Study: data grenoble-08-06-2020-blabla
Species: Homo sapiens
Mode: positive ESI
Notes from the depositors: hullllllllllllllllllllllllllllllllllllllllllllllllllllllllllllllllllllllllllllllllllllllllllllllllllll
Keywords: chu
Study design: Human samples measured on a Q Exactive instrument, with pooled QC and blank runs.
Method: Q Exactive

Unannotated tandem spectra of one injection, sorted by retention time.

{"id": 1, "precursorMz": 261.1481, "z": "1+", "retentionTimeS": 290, "peaks": [[86.0983, 1.00], [132.1039, 0.61], [84.0462, 0.48], [261.1483, 0.31], [198.1152, 0.13], [130.0519, 0.13], [244.1215, 0.11], [69.0716, 0.07], [108.0464, 0.04], [170.1200, 0.04], [182.0841, 0.03], [102.0566, 0.02], [56.0510, 0.02], [210.0646, 0.01]]}

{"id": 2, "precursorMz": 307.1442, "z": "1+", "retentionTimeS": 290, "peaks": [[307.1442, 1.00], [259.0861, 0.68], [243.0910, 0.56], [289.1335, 0.47], [274.1097, 0.45], [231.0912, 0.22], [257.1066, 0.11], [273.1022, 0.07], [216.0674, 0.07], [244.0994, 0.05], [288.1255, 0.04], [242.0836, 0.03], [274.1394, 0.03], [258.1138, 0.03], [230.0825, 0.03], [213.0796, 0.02], [228.0672, 0.02], [130.0668, 0.02]]}

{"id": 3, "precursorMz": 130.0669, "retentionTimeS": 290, "peaks": [[130.0671, 1.00], [97.0095, 0.20], [84.0826, 0.17], [84.0462, 0.12], [120.0255, 0.06], [78.9990, 0.04], [103.0561, 0.03], [60.9882, 0.02], [56.0510, 0.01], [69.0346, 0.01], [67.9217, 0.01], [127.1530, 0.01], [85.0663, 0.01]]}

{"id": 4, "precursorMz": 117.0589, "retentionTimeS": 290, "peaks": [[117.0593, 1.00], [72.0826, 0.44], [71.0703, 0.38], [72.0462, 0.17], [70.0667, 0.13], [69.0351, 0.10], [91.0558, 0.09], [86.0620, 0.09], [115.0559, 0.08], [59.0507, 0.06], [96.8656, 0.05]]}

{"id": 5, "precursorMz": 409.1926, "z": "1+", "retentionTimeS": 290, "peaks": [[188.0732, 1.00], [205.1000, 0.97], [146.0622, 0.59], [118.0671, 0.11], [144.0830, 0.10], [159.0940, 0.07], [170.0626, 0.04], [132.0829, 0.03], [143.0753, 0.02], [245.0785, 0.02], [250.9445, 0.02], [65.9192, 0.02], [249.8113, 0.02], [289.7118, 0.02]]}

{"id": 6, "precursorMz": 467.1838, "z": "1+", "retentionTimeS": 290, "peaks": [[467.1836, 1.00], [291.1491, 0.95], [123.0685, 0.30], [245.1068, 0.14], [261.1019, 0.13], [275.1170, 0.09], [230.1194, 0.05], [257.1065, 0.03], [181.0888, 0.03], [258.1155, 0.03], [85.0301, 0.03], [73.0301, 0.02], [229.1115, 0.02], [188.0731, 0.02], [146.0623, 0.02], [206.1036, 0.02], [81.0465, 0.02], [113.0252, 0.01]]}

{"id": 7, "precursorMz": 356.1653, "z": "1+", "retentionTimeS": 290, "peaks": [[188.0732, 1.00], [205.0999, 0.86], [146.0621, 0.49], [118.0670, 0.09], [144.0827, 0.06], [206.0381, 0.05], [159.0944, 0.05], [90.9302, 0.04], [242.8918, 0.04], [212.7840, 0.04], [58.9913, 0.04]]}

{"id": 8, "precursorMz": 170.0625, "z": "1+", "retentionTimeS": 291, "peaks": [[170.0625, 1.00], [142.0672, 0.17], [115.0562, 0.16], [128.9527, 0.10], [146.9635, 0.09], [152.0727, 0.02], [148.0207, 0.01], [70.9594, 0.01], [88.9703, 0.01], [55.9360, 0.01], [97.0093, 0.01], [126.0492, 0.01], [160.0781, 0.01], [124.0773, 0.01], [60.0018, 0.01], [70.0669, 0.01], [115.9342, 0.01]]}

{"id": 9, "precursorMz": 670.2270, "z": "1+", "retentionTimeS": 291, "peaks": [[188.0733, 1.00], [205.1001, 0.73], [146.0621, 0.45], [409.1925, 0.14], [144.0829, 0.09], [466.1356, 0.07], [159.0942, 0.05], [118.0669, 0.05], [170.0627, 0.03], [132.0829, 0.03], [130.0671, 0.01], [70.0667, 0.01]]}

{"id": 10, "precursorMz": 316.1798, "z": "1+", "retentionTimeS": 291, "peaks": [[316.1799, 1.00], [85.0303, 0.84], [137.0617, 0.35], [109.0667, 0.20], [60.0825, 0.15], [81.0717, 0.12], [211.0993, 0.10], [257.1053, 0.05], [144.1040, 0.04], [155.0725, 0.03], [127.0774, 0.03], [57.0351, 0.02], [173.0833, 0.02], [239.0947, 0.02], [67.0559, 0.02], [93.0716, 0.02], [91.0559, 0.01], [119.0511, 0.01]]}

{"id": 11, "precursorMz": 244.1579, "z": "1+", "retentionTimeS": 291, "peaks": [[85.0303, 1.00], [244.1578, 0.40], [185.0835, 0.24], [83.0510, 0.12], [60.0825, 0.05], [198.1155, 0.04], [101.0616, 0.04], [142.0521, 0.03], [169.0882, 0.02], [55.0558, 0.02], [144.1038, 0.02], [69.0715, 0.01], [57.0352, 0.01]]}

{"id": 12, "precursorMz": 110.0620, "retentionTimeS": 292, "peaks": [[87.0059, 1.00], [110.0620, 0.41], [96.0112, 0.14], [78.0006, 0.09], [65.0402, 0.03], [82.0669, 0.03], [97.0113, 0.03], [88.0062, 0.03], [92.0515, 0.02], [72.9390, 0.02], [93.0352, 0.02], [90.9502, 0.01]]}

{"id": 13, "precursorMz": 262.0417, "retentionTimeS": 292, "peaks": [[182.0838, 1.00], [108.0463, 0.89], [86.0983, 0.58], [87.1015, 0.40], [133.1075, 0.36], [84.0462, 0.36], [132.1039, 0.35], [262.0416, 0.28], [85.0495, 0.19], [245.1246, 0.15], [199.1189, 0.13], [140.0727, 0.12], [130.0518, 0.08], [131.0556, 0.06], [125.0491, 0.04], [139.0646, 0.04], [167.0603, 0.04], [150.0570, 0.03]]}

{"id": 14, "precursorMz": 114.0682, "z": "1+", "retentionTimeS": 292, "peaks": [[114.0682, 1.00], [86.0732, 0.11], [68.0512, 0.09], [72.9389, 0.08], [91.0592, 0.05], [90.9496, 0.03], [104.0837, 0.03], [69.0716, 0.02], [72.0462, 0.02], [86.0617, 0.02], [91.0026, 0.01], [55.0557, 0.01], [72.0827, 0.01], [108.9604, 0.01], [96.0461, 0.01], [97.0300, 0.01], [58.0666, 0.01], [86.0985, 0.01]]}

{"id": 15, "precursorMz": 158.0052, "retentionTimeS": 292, "peaks": [[112.1140, 1.00], [125.0045, 0.80], [97.0095, 0.33], [95.0874, 0.24], [106.9938, 0.20], [69.0716, 0.13], [78.9988, 0.10], [130.0671, 0.07], [56.0511, 0.07], [74.0254, 0.06], [148.0207, 0.04], [70.0668, 0.03], [67.0560, 0.02], [112.0778, 0.02], [158.0052, 0.02], [55.9360, 0.02], [130.0098, 0.02], [146.9635, 0.01]]}

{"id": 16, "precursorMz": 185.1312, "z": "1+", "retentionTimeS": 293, "peaks": [[126.0933, 1.00], [125.1093, 0.25], [185.1311, 0.23], [143.1199, 0.13], [98.0619, 0.13], [100.0775, 0.07], [116.9739, 0.04], [85.0302, 0.04], [132.9688, 0.03], [114.9583, 0.03], [84.9615, 0.03], [115.9659, 0.02], [161.9722, 0.01], [117.9814, 0.01], [133.9766, 0.01], [93.0716, 0.01], [70.0668, 0.01], [121.0669, 0.01]]}

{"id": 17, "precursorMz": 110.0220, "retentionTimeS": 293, "peaks": [[87.0059, 1.00], [96.0112, 0.13], [78.0004, 0.08], [82.0668, 0.03], [97.0114, 0.02], [88.0058, 0.02], [72.9388, 0.02], [92.0511, 0.02], [65.0402, 0.01]]}

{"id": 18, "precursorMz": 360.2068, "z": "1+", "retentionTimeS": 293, "peaks": [[360.2063, 1.00], [139.0773, 0.41], [97.0666, 0.24], [85.0302, 0.15], [265.1104, 0.11], [239.0948, 0.09], [157.0881, 0.09], [60.0825, 0.08], [93.0717, 0.07], [95.0510, 0.07], [121.0667, 0.06], [79.0560, 0.04], [135.0827, 0.04], [111.0823, 0.04], [144.1037, 0.04], [163.0776, 0.04], [199.0986, 0.02], [283.1209, 0.02]]}

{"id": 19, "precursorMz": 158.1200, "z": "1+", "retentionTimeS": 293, "peaks": [[112.1140, 1.00], [125.0044, 0.39], [95.0874, 0.22], [97.0094, 0.14], [69.0716, 0.12], [106.9938, 0.12], [158.1197, 0.11], [78.9988, 0.06], [56.0511, 0.06], [74.0254, 0.06], [55.9360, 0.03], [70.0668, 0.03], [67.0559, 0.03], [130.0670, 0.03], [128.9527, 0.02], [146.9635, 0.02], [153.9584, 0.01], [148.0207, 0.01]]}

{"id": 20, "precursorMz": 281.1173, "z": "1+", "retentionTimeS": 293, "peaks": [[120.0827, 1.00], [130.0518, 0.41], [281.1174, 0.40], [235.1109, 0.36], [166.0885, 0.30], [70.0305, 0.24], [107.0511, 0.21], [84.0462, 0.15], [74.0254, 0.14], [129.0676, 0.07], [147.0783, 0.07], [148.0271, 0.05], [152.0726, 0.05], [83.0621, 0.03], [263.1065, 0.03], [264.0901, 0.03], [189.1051, 0.03], [103.0561, 0.03]]}

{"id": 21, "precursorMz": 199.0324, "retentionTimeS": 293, "peaks": [[125.0045, 1.00], [158.0051, 0.40], [74.0982, 0.40], [176.0160, 0.38], [106.9939, 0.33], [97.0095, 0.22], [100.0775, 0.10], [146.9634, 0.10], [128.9527, 0.09], [140.1089, 0.09], [78.9988, 0.07], [112.1141, 0.05], [55.9360, 0.04], [158.9635, 0.04], [176.9745, 0.04], [148.0207, 0.04], [83.0875, 0.03], [93.0716, 0.03]]}

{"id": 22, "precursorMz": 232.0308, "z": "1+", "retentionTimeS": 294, "peaks": [[152.0728, 1.00], [110.0620, 0.37], [232.0307, 0.21], [85.0302, 0.11], [173.0834, 0.01], [138.0571, 0.01], [111.0460, 0.01], [174.1303, 0.01], [134.0623, 0.01], [108.0462, 0.01]]}

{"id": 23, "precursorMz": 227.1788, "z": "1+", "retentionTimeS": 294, "peaks": [[100.1140, 1.00], [227.1785, 0.53], [209.1677, 0.23], [125.0728, 0.13], [209.1319, 0.13], [55.0558, 0.10], [83.0873, 0.07], [153.0679, 0.02], [70.0668, 0.02], [139.0888, 0.01], [181.9537, 0.01], [117.1406, 0.01], [163.9427, 0.01]]}

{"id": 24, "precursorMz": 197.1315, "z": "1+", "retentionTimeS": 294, "peaks": [[134.0984, 1.00], [84.0826, 0.38], [197.1313, 0.35], [130.0882, 0.11], [68.0511, 0.03], [151.1253, 0.03], [86.0983, 0.03], [95.0872, 0.03], [84.0461, 0.03], [81.0715, 0.02], [80.0513, 0.02], [82.0669, 0.02], [55.0558, 0.02], [179.1084, 0.02], [67.0560, 0.02], [109.0664, 0.02], [109.1030, 0.01], [151.0777, 0.01]]}

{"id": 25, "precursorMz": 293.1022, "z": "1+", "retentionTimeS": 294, "peaks": [[160.0627, 1.00], [132.0675, 0.72], [293.1014, 0.46], [86.0619, 0.15], [114.0568, 0.12], [74.0618, 0.10], [88.0411, 0.09], [102.0568, 0.06], [56.0511, 0.04], [60.0461, 0.04], [247.0947, 0.03], [97.0666, 0.03], [104.0726, 0.03], [276.0939, 0.02], [69.0717, 0.01], [275.0526, 0.01], [248.0395, 0.01]]}

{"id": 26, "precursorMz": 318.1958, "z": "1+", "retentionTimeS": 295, "peaks": [[318.1955, 1.00], [85.0302, 0.66], [175.0990, 0.25], [157.0882, 0.20], [83.0873, 0.17], [60.0824, 0.14], [111.0824, 0.09], [139.0773, 0.08], [259.1211, 0.08], [144.1040, 0.05], [55.0559, 0.04], [93.0716, 0.03], [69.0716, 0.03], [241.1108, 0.02], [129.0931, 0.02], [121.0667, 0.02], [95.0874, 0.02], [57.0351, 0.01]]}

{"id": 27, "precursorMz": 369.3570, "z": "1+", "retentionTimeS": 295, "peaks": [[369.3564, 1.00], [147.1188, 0.25], [95.0874, 0.20], [81.0717, 0.18], [109.1031, 0.18], [161.1347, 0.15], [135.1187, 0.14], [105.0717, 0.10], [67.0559, 0.10], [93.0717, 0.10], [83.0873, 0.09], [119.0874, 0.09], [69.0716, 0.08], [133.1031, 0.08], [107.0874, 0.07], [121.1031, 0.07], [175.1506, 0.06], [149.1347, 0.06]]}

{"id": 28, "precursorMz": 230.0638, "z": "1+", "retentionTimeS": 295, "peaks": [[189.0364, 1.00], [207.0473, 0.67], [179.0520, 0.57], [161.0410, 0.28], [129.0565, 0.24], [97.0095, 0.24], [125.0044, 0.20], [225.0580, 0.19], [55.0559, 0.13], [148.0206, 0.11], [70.0669, 0.11], [185.1310, 0.11], [111.0461, 0.08], [126.0933, 0.08], [171.0253, 0.08], [106.9938, 0.07], [212.0942, 0.06], [151.0568, 0.06]]}

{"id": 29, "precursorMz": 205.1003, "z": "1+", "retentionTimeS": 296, "peaks": [[188.0733, 1.00], [146.0621, 0.65], [118.0671, 0.18], [144.0828, 0.12], [159.0940, 0.07], [132.0826, 0.06], [170.0624, 0.05], [143.0747, 0.03], [130.0673, 0.02], [142.0675, 0.01], [205.1004, 0.01], [160.0782, 0.01]]}

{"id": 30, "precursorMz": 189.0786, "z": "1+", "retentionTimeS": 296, "peaks": [[129.0566, 1.00], [111.0460, 0.43], [69.0352, 0.13], [83.0510, 0.08], [55.0559, 0.06], [135.0461, 0.03], [107.0510, 0.02], [147.0654, 0.02], [171.0678, 0.02], [79.0560, 0.01], [189.0775, 0.01]]}

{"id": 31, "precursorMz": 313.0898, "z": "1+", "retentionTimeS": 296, "peaks": [[208.0456, 1.00], [166.0345, 0.69], [140.0184, 0.69], [313.0894, 0.43], [182.0295, 0.29], [271.0780, 0.24], [225.0723, 0.19], [295.0789, 0.16], [253.0677, 0.07], [130.0520, 0.07], [184.0448, 0.06], [149.0078, 0.06], [194.0294, 0.05], [108.0459, 0.05], [84.0461, 0.04], [162.0241, 0.04], [167.0183, 0.04], [88.0411, 0.02]]}

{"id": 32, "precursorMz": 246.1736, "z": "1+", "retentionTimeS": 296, "peaks": [[85.0303, 1.00], [246.1734, 0.58], [187.0992, 0.16], [60.0825, 0.08], [57.0715, 0.05], [85.0664, 0.02], [144.1040, 0.02]]}

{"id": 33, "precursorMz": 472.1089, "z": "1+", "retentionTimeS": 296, "peaks": [[296.0740, 1.00], [134.0620, 0.20], [198.0247, 0.17], [108.0463, 0.10], [136.0777, 0.10], [188.0842, 0.06], [93.0351, 0.05], [65.0402, 0.04], [194.0408, 0.04], [160.0893, 0.04], [93.0589, 0.03], [99.0570, 0.03], [190.1000, 0.03], [146.0733, 0.02], [162.0689, 0.02], [147.0808, 0.02], [236.0519, 0.02], [150.0569, 0.02]]}

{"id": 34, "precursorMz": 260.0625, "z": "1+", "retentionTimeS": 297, "peaks": [[121.0667, 1.00], [260.0623, 0.46], [180.1044, 0.27], [138.0933, 0.13], [201.0243, 0.12], [218.0512, 0.11], [93.0717, 0.03], [103.0558, 0.02], [91.0561, 0.02], [120.0589, 0.02]]}

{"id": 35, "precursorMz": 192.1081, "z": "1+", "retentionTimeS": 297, "peaks": [[69.0716, 1.00], [175.0812, 0.97], [115.0773, 0.51], [61.0123, 0.30], [97.0667, 0.25], [73.0666, 0.17], [87.0281, 0.06], [128.1091, 0.05], [192.1051, 0.04], [129.0391, 0.03], [55.0559, 0.02], [146.0986, 0.02], [101.0439, 0.02], [146.0624, 0.02], [128.0213, 0.01], [96.9541, 0.01], [73.0303, 0.01], [107.9620, 0.01]]}

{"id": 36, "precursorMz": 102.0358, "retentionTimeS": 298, "peaks": [[85.0302, 1.00], [56.9664, 0.19], [57.0351, 0.12], [60.0461, 0.11], [84.0462, 0.09], [87.0697, 0.08], [79.0197, 0.08], [88.0250, 0.07], [56.0511, 0.07], [74.0618, 0.06], [97.0094, 0.03], [61.0413, 0.02], [58.0668, 0.02], [57.0714, 0.01]]}

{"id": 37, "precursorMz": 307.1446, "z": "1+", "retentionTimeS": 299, "peaks": [[307.1444, 1.00], [259.1226, 0.38], [290.1413, 0.37], [275.1176, 0.29], [243.0911, 0.13], [123.0685, 0.05], [200.0723, 0.04], [244.0990, 0.03], [215.0959, 0.03], [257.1068, 0.03], [289.1334, 0.02], [227.0959, 0.02], [228.0673, 0.01], [258.0924, 0.01], [139.0641, 0.01], [124.0764, 0.01], [260.0938, 0.01], [217.0752, 0.01]]}

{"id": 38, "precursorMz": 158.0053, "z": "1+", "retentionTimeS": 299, "peaks": [[125.0045, 1.00], [97.0095, 0.40], [106.9939, 0.26], [83.0510, 0.20], [78.9988, 0.11], [55.0559, 0.09], [148.0206, 0.06], [112.1141, 0.06], [55.9360, 0.03], [112.0777, 0.02], [130.0669, 0.02], [130.0100, 0.02], [146.9634, 0.02], [95.0874, 0.02], [128.9527, 0.02], [120.0256, 0.02], [158.0056, 0.02], [84.0462, 0.01]]}

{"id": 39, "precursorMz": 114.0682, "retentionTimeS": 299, "peaks": [[114.0681, 1.00], [70.0669, 0.77], [86.0732, 0.13], [58.0304, 0.12], [68.0512, 0.10], [72.0824, 0.08], [72.9389, 0.08], [86.0982, 0.06], [91.0591, 0.05], [69.0715, 0.04], [58.0667, 0.04]]}

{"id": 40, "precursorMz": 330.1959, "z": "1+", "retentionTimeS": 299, "peaks": [[330.1958, 1.00], [85.0302, 0.64], [123.0825, 0.38], [151.0776, 0.33], [95.0875, 0.13], [60.0825, 0.13], [81.0718, 0.07], [105.0718, 0.06], [169.0886, 0.05], [144.1042, 0.05], [79.0560, 0.03], [253.1094, 0.03], [133.0671, 0.02], [225.1151, 0.02], [86.0983, 0.02], [106.0521, 0.02], [67.0561, 0.02], [57.0351, 0.02]]}

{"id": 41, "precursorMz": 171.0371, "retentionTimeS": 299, "peaks": [[148.0206, 1.00], [97.0095, 0.86], [89.0728, 0.66], [72.0461, 0.56], [130.0098, 0.39], [120.0255, 0.35], [148.9791, 0.22], [83.0873, 0.17], [78.9988, 0.15], [55.0558, 0.12], [135.0463, 0.09], [107.0511, 0.09], [79.0561, 0.08], [130.9684, 0.08], [125.9628, 0.05], [107.0875, 0.05], [111.0460, 0.05], [89.9418, 0.05]]}

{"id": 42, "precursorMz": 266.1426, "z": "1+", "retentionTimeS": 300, "peaks": [[85.0303, 1.00], [266.1424, 0.46], [207.0681, 0.14], [105.0354, 0.08], [60.0824, 0.05], [144.1038, 0.02], [123.0460, 0.02], [57.0352, 0.01]]}

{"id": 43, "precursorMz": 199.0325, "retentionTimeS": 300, "peaks": [[125.0045, 1.00], [158.0051, 0.38], [176.0159, 0.38], [106.9939, 0.33], [74.0982, 0.27], [97.0095, 0.22], [146.9634, 0.08], [100.0776, 0.07], [78.9988, 0.07], [128.9528, 0.07], [148.0207, 0.05], [144.0392, 0.05], [55.9360, 0.04], [101.1091, 0.04], [158.9636, 0.03], [195.0906, 0.03], [83.0874, 0.03], [130.0100, 0.03]]}

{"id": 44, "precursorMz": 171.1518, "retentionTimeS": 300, "peaks": [[148.0205, 1.00], [171.1516, 0.90], [97.0094, 0.77], [89.0728, 0.66], [72.0461, 0.58], [130.0099, 0.39], [148.9791, 0.37], [120.0255, 0.36], [55.0559, 0.15], [83.0873, 0.15], [78.9987, 0.13], [130.9682, 0.11], [89.9418, 0.10], [125.9629, 0.09], [107.9524, 0.07], [153.0930, 0.06], [125.0980, 0.06], [107.0874, 0.04]]}

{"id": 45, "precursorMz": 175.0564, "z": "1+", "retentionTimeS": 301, "peaks": [[129.0501, 1.00], [130.0518, 0.25], [175.0560, 0.22], [56.0511, 0.08], [125.0044, 0.07], [86.0620, 0.07], [72.0825, 0.06], [157.0456, 0.05], [147.1150, 0.04], [69.0714, 0.03], [96.0699, 0.03], [102.0569, 0.03], [151.9407, 0.03], [70.0668, 0.02], [119.0873, 0.02], [88.0233, 0.02], [147.0653, 0.02], [116.0723, 0.02]]}

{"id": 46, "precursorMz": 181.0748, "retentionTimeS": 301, "peaks": [[181.0749, 1.00], [135.0573, 0.36], [124.0526, 0.29], [124.0415, 0.17], [96.0463, 0.13], [142.0632, 0.09], [96.0571, 0.02], [137.0846, 0.02], [138.0682, 0.02], [163.0528, 0.01], [93.0718, 0.01], [111.9701, 0.01], [67.0308, 0.01], [129.9809, 0.01], [135.0828, 0.01], [116.9741, 0.01], [69.0465, 0.01], [108.0575, 0.01]]}

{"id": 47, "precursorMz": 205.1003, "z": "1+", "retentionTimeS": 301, "peaks": [[188.0733, 1.00], [146.0622, 0.65], [118.0671, 0.19], [144.0829, 0.14], [159.0940, 0.08], [132.0828, 0.06], [170.0624, 0.05], [205.1006, 0.04], [120.0827, 0.03], [143.0755, 0.02], [142.0674, 0.02], [130.0672, 0.02], [117.0717, 0.01], [74.0255, 0.01]]}

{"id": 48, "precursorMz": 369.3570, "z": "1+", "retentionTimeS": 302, "peaks": [[369.3566, 1.00], [147.1189, 0.22], [95.0874, 0.20], [81.0717, 0.16], [109.1031, 0.15], [161.1348, 0.14], [135.1188, 0.12], [67.0560, 0.09], [107.0875, 0.09], [93.0717, 0.09], [83.0874, 0.08], [105.0719, 0.08], [69.0716, 0.08], [133.1032, 0.07], [175.1503, 0.06], [119.0875, 0.06], [55.0559, 0.06], [57.0715, 0.05]]}

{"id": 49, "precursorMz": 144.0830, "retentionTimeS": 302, "peaks": [[144.0829, 1.00], [98.0983, 0.21], [98.0620, 0.19], [99.0460, 0.10], [85.0303, 0.05], [70.0668, 0.04], [93.0383, 0.03], [121.9680, 0.03], [127.0411, 0.03], [71.0509, 0.03], [67.9169, 0.03], [117.0718, 0.02], [126.0569, 0.02], [72.0824, 0.02], [75.0279, 0.02], [69.0354, 0.02], [115.0561, 0.01], [85.0667, 0.01]]}

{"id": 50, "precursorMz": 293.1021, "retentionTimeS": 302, "peaks": [[160.0627, 1.00], [132.0675, 0.69], [293.1022, 0.47], [86.0619, 0.15], [114.0568, 0.12], [74.0618, 0.11], [88.0412, 0.09], [102.0568, 0.07], [56.0511, 0.05], [60.0461, 0.05], [104.0724, 0.03], [247.0952, 0.02], [263.1060, 0.02], [70.0669, 0.01], [123.0684, 0.01]]}

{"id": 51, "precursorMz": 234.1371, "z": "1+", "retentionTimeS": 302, "peaks": [[104.0725, 1.00], [234.1353, 0.25], [188.0769, 0.24], [216.1260, 0.15], [88.0410, 0.15], [202.1102, 0.13], [72.0461, 0.10], [84.0826, 0.10], [130.0882, 0.07], [85.0666, 0.06], [136.0415, 0.06], [184.1000, 0.05], [124.0777, 0.05], [142.0880, 0.05], [130.0523, 0.05], [58.9966, 0.04], [142.0705, 0.04], [198.1151, 0.04]]}

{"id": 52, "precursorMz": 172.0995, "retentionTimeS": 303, "peaks": [[126.0933, 1.00], [148.9791, 0.49], [172.0993, 0.49], [130.9683, 0.14], [70.0305, 0.12], [125.9630, 0.11], [107.9523, 0.10], [89.9417, 0.09], [68.0512, 0.07], [108.0827, 0.07], [59.0508, 0.07], [72.0826, 0.07], [70.0668, 0.07], [98.0983, 0.07], [71.9311, 0.05], [84.0461, 0.04], [57.0716, 0.04], [55.0558, 0.04]]}

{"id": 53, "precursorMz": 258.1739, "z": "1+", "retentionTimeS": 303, "peaks": [[85.0302, 1.00], [258.1736, 0.53], [199.0993, 0.16], [60.0825, 0.08], [97.0667, 0.06], [69.0715, 0.04], [115.0770, 0.04], [234.9553, 0.03], [55.0194, 0.03], [144.1037, 0.02], [144.0835, 0.01], [73.0302, 0.01]]}

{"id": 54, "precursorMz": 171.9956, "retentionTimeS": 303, "peaks": [[126.0933, 1.00], [148.9792, 0.46], [130.9684, 0.14], [125.9630, 0.12], [70.0305, 0.10], [107.9523, 0.09], [89.9417, 0.09], [108.0827, 0.08], [72.0461, 0.07], [98.0983, 0.07], [59.0508, 0.06], [68.0512, 0.06], [72.0825, 0.06], [70.0668, 0.06], [89.0727, 0.05], [84.0462, 0.04], [57.0715, 0.04], [55.0559, 0.04]]}

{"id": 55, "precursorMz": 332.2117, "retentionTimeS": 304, "peaks": [[332.2112, 1.00], [85.0302, 0.59], [189.1148, 0.20], [125.0981, 0.15], [97.1030, 0.11], [60.0824, 0.11], [171.1040, 0.06], [55.0559, 0.05], [83.0873, 0.04], [273.1375, 0.04], [227.1312, 0.04], [153.0929, 0.03], [144.1040, 0.03], [143.1087, 0.03], [93.0717, 0.02], [107.0874, 0.02], [67.0559, 0.02], [211.1354, 0.02]]}

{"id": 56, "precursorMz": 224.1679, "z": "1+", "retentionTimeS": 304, "peaks": [[224.1676, 1.00], [178.1615, 0.44], [110.0983, 0.22], [200.9750, 0.06], [69.0716, 0.05], [155.9769, 0.04], [93.0717, 0.03], [177.9588, 0.03], [122.0982, 0.02], [165.0569, 0.01], [121.0665, 0.01], [59.0507, 0.01], [153.9615, 0.01], [156.9847, 0.01], [102.9499, 0.01], [109.0903, 0.01], [159.9716, 0.01], [86.0983, 0.01]]}

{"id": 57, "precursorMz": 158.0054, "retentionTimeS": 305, "peaks": [[125.0045, 1.00], [97.0095, 0.42], [106.9938, 0.25], [78.9988, 0.11], [148.0205, 0.07], [112.1140, 0.04], [130.0099, 0.03], [55.9360, 0.02], [120.0254, 0.02], [112.0776, 0.02], [95.0875, 0.02], [130.0674, 0.02], [158.0054, 0.02], [146.9637, 0.02], [128.9527, 0.02], [70.0668, 0.02], [84.0463, 0.01], [153.9580, 0.01]]}

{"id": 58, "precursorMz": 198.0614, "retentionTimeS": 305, "peaks": [[108.0463, 1.00], [156.0500, 0.88], [198.0611, 0.41], [109.0541, 0.33], [174.9880, 0.10], [150.0572, 0.06], [151.0649, 0.06], [125.0044, 0.05], [144.9677, 0.04], [126.9575, 0.04], [141.0263, 0.03], [53.9407, 0.02], [80.0512, 0.02], [106.9940, 0.02], [133.9522, 0.02], [158.0058, 0.01], [176.0161, 0.01], [151.9628, 0.01]]}

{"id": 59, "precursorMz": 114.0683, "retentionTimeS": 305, "peaks": [[114.0681, 1.00], [55.0559, 0.31], [86.0732, 0.11], [68.0510, 0.09], [72.9389, 0.08], [69.0716, 0.07], [97.1030, 0.06], [79.0560, 0.06], [70.0668, 0.05], [96.0827, 0.03], [91.0591, 0.03], [90.9496, 0.03], [104.0840, 0.02], [72.0824, 0.02], [86.0617, 0.02], [79.9437, 0.02], [57.0483, 0.02], [59.9896, 0.01]]}

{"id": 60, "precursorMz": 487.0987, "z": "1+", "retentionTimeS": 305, "peaks": [[487.0983, 1.00], [304.0934, 0.80], [320.0886, 0.31], [316.0931, 0.18], [366.0768, 0.17], [185.0547, 0.14], [302.0779, 0.08], [292.0933, 0.05], [306.1092, 0.05], [122.0620, 0.04], [198.0625, 0.04], [289.0692, 0.03], [123.0701, 0.03], [94.0671, 0.03], [334.1029, 0.03], [335.1124, 0.03], [317.1032, 0.03], [138.0570, 0.03]]}

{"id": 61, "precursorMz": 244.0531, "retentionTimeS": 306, "peaks": [[74.0076, 1.00], [130.0518, 0.75], [92.0513, 0.40], [84.0461, 0.35], [152.9936, 0.32], [165.0142, 0.30], [152.0729, 0.29], [131.0557, 0.28], [88.0412, 0.28], [120.0133, 0.26], [122.0621, 0.24], [69.0716, 0.24], [172.0491, 0.21], [85.0496, 0.20], [70.0749, 0.14], [227.1133, 0.13], [89.0490, 0.13], [185.0543, 0.13]]}

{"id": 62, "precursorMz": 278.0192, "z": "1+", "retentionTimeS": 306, "peaks": [[198.0612, 1.00], [108.0463, 0.79], [156.0500, 0.75], [109.0541, 0.28], [278.0185, 0.10], [243.1261, 0.09], [150.0566, 0.07], [225.1155, 0.06], [213.9257, 0.05], [151.0652, 0.05], [141.0263, 0.04], [55.9360, 0.03], [69.0716, 0.02], [125.0615, 0.02], [183.9147, 0.02], [201.9254, 0.02], [207.1056, 0.02], [261.1190, 0.01]]}

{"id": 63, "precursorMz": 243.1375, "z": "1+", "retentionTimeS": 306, "peaks": [[130.0518, 1.00], [84.0462, 0.53], [243.1370, 0.33], [69.0716, 0.30], [147.0784, 0.22], [86.0983, 0.20], [129.0678, 0.20], [197.1314, 0.17], [114.0932, 0.14], [226.1100, 0.14], [101.0728, 0.11], [97.0666, 0.09], [132.1039, 0.07], [83.0624, 0.07], [225.1158, 0.04], [161.0981, 0.04], [125.0619, 0.03], [91.0560, 0.02]]}

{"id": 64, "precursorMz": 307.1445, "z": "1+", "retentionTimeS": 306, "peaks": [[307.1442, 1.00], [259.1226, 0.39], [290.1413, 0.36], [275.1176, 0.31], [139.0634, 0.20], [263.1008, 0.14], [243.0911, 0.13], [240.0844, 0.07], [123.0684, 0.06], [239.1004, 0.05], [200.0723, 0.05], [289.0811, 0.05], [215.0958, 0.03], [244.0990, 0.03], [91.0561, 0.03], [289.1335, 0.03], [121.0528, 0.02], [228.0667, 0.02]]}

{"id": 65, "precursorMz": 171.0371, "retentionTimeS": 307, "peaks": [[84.0462, 1.00], [130.0519, 0.99], [148.0206, 0.34], [97.0095, 0.28], [89.0728, 0.24], [72.0462, 0.24], [120.0255, 0.14], [130.0099, 0.13], [83.0872, 0.07], [148.9793, 0.06], [55.0559, 0.06], [78.9987, 0.05], [56.0510, 0.02], [125.9628, 0.02], [130.9679, 0.02], [89.9418, 0.02], [102.0146, 0.01], [107.0873, 0.01]]}

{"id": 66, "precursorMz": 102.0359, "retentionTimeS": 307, "peaks": [[85.0303, 1.00], [56.9664, 0.13], [57.0351, 0.13], [60.0461, 0.11], [84.0462, 0.10], [87.0697, 0.08], [79.0197, 0.07], [56.0511, 0.07], [74.0618, 0.05], [88.0250, 0.05], [61.0412, 0.03], [97.0096, 0.02], [58.0668, 0.02], [57.0716, 0.01]]}

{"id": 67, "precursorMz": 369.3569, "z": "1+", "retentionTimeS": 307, "peaks": [[369.3565, 1.00], [147.1189, 0.23], [81.0717, 0.19], [109.1031, 0.19], [95.0874, 0.19], [161.1348, 0.17], [135.1188, 0.13], [105.0719, 0.09], [67.0560, 0.09], [93.0717, 0.09], [69.0716, 0.09], [107.0873, 0.09], [119.0873, 0.08], [83.0873, 0.08], [175.1509, 0.07], [133.1031, 0.07], [55.0559, 0.06], [121.1031, 0.06]]}

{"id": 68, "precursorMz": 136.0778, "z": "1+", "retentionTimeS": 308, "peaks": [[91.0561, 1.00], [136.0777, 0.32], [118.0671, 0.04], [109.0131, 0.01]]}

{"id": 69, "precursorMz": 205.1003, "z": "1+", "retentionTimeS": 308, "peaks": [[188.0733, 1.00], [146.0621, 0.64], [118.0671, 0.17], [144.0829, 0.13], [159.0940, 0.08], [132.0828, 0.07], [91.0560, 0.06], [170.0623, 0.04], [142.0671, 0.02], [143.0749, 0.02], [117.0719, 0.02], [205.1000, 0.02], [130.0671, 0.02], [67.9179, 0.01], [130.0519, 0.01], [74.0254, 0.01], [128.9525, 0.01], [121.1031, 0.01]]}

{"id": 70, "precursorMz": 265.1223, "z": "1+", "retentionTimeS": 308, "peaks": [[130.0519, 1.00], [84.0462, 0.32], [91.0561, 0.24], [136.0777, 0.15], [129.0679, 0.12], [147.0785, 0.11], [265.1219, 0.07], [83.0622, 0.05], [248.0957, 0.05], [101.0728, 0.04], [247.1114, 0.02], [219.1158, 0.02], [102.0569, 0.02], [67.9508, 0.01]]}

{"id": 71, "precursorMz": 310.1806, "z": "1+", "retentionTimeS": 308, "peaks": [[130.0519, 1.00], [265.1220, 0.68], [84.0462, 0.25], [91.0560, 0.17], [136.0778, 0.14], [129.0679, 0.13], [248.0951, 0.11], [147.0784, 0.08], [247.1113, 0.06], [83.0623, 0.05], [101.0726, 0.05], [102.0568, 0.02]]}

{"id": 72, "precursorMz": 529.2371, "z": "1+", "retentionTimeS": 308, "peaks": [[265.1203, 1.00], [287.1041, 0.72], [130.0518, 0.28], [84.0462, 0.11], [91.0561, 0.08], [248.0933, 0.05], [136.0773, 0.04], [151.0497, 0.04], [147.0784, 0.04], [129.0679, 0.03], [270.0772, 0.03], [123.0554, 0.03], [169.0604, 0.03], [152.0338, 0.02], [305.2275, 0.02], [84.0546, 0.02], [178.1448, 0.02]]}

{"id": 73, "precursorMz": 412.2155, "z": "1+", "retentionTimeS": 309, "peaks": [[412.2150, 1.00], [184.0760, 0.85], [104.1089, 0.72], [86.0983, 0.38], [125.0017, 0.17], [60.0824, 0.11], [109.1031, 0.06], [67.0560, 0.06], [71.0748, 0.04], [394.2039, 0.03], [229.1472, 0.03], [98.9863, 0.02], [366.0897, 0.02], [371.0957, 0.01], [389.1034, 0.01], [81.0716, 0.01], [58.0670, 0.01], [173.1196, 0.01]]}

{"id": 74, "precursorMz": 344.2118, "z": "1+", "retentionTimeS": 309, "peaks": [[344.2115, 1.00], [85.0303, 0.59], [95.0874, 0.36], [239.1311, 0.14], [60.0825, 0.14], [119.0874, 0.13], [137.0980, 0.11], [147.0825, 0.09], [165.0936, 0.09], [109.1030, 0.05], [67.0560, 0.04], [285.1374, 0.04], [144.1040, 0.04], [91.0561, 0.04], [93.0716, 0.02], [57.0352, 0.02], [267.1270, 0.02], [155.1088, 0.02]]}
